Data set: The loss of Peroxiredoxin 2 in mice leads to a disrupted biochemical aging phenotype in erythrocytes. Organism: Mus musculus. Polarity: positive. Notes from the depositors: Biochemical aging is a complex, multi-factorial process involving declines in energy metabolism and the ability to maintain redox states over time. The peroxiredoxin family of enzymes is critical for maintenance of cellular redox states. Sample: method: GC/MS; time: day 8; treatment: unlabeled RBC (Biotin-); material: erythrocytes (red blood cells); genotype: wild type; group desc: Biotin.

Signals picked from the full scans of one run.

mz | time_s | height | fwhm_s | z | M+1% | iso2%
145.8 | 245 | 6.0e5 | 2 | - | - | -
117.1 | 245 | 3.2e5 | 2 | - | - | -
261.4 | 245 | 3.2e5 | 2 | - | - | -
73.0 | 245 | 1.8e7 | 1 | 1 | 8 | 5
147.1 | 245 | 1.3e7 | 1 | 1 | 15 | 8
174.1 | 245 | 2.7e6 | 1 | 1 | 22 | 10
77.0 | 245 | 2.4e6 | 1 | 1 | 9 | 3
151.1 | 245 | 2.4e6 | 1 | 1 | 17 | 6
262.2 | 245 | 2.3e6 | 1 | - | - | -
100.0 | 245 | 1.5e6 | 1 | 1 | 11 | 7
72.0 | 245 | 1.4e6 | 2 | - | - | -
266.2 | 245 | 1.3e6 | 1 | 1 | 20 | 13
131.1 | 245 | 1.2e6 | 1 | - | - | -
145.2 | 245 | 7.3e5 | 2 | - | - | -
221.2 | 245 | 7.0e5 | 1 | - | - | -
150.1 | 245 | 5.9e5 | 1 | - | - | -
168.1 | 245 | 5.7e5 | 1 | 1 | 9 | 17
59.1 | 245 | 5.1e5 | 1 | 1 | 8 | 13
133.0 | 245 | 5.0e5 | 1 | - | - | -
158.0 | 245 | 4.7e5 | 1 | 1 | 18 | 18
264.2 | 245 | 3.5e5 | 1 | - | - | -
86.2 | 253 | 1.2e6 | 1 | 1 | 9 | -
174.1 | 260 | 1.8e6 | 1 | 1 | 16 | 4
130.1 | 260 | 1.6e6 | 1 | - | - | -
146.0 | 262 | 4.1e6 | 1 | - | - | -
115.7 | 262 | 7.4e5 | 1 | - | - | -
189.0 | 262 | 6.5e5 | 1 | - | - | -
132.1 | 262 | 5.7e5 | 1 | - | - | -
144.2 | 262 | 4.0e5 | 1 | - | - | -
175.1 | 262 | 3.2e5 | 1 | - | - | -
73.0 | 262 | 6.1e7 | 1 | 1 | 10 | 11
147.1 | 262 | 5.3e7 | 1 | 1 | 14 | 7
117.0 | 262 | 3.9e7 | 1 | 1 | 10 | 4
191.2 | 262 | 8.5e6 | 1 | 1 | 21 | 11
190.1 | 262 | 7.0e6 | 1 | - | - | -
72.1 | 262 | 5.7e6 | 2 | - | - | -
66.1 | 262 | 5.3e6 | 1 | - | - | -
133.0 | 262 | 3.8e6 | 1 | 1 | 12 | 6
59.1 | 262 | 2.6e6 | 1 | - | - | -
131.0 | 262 | 2.3e6 | 1 | - | - | -
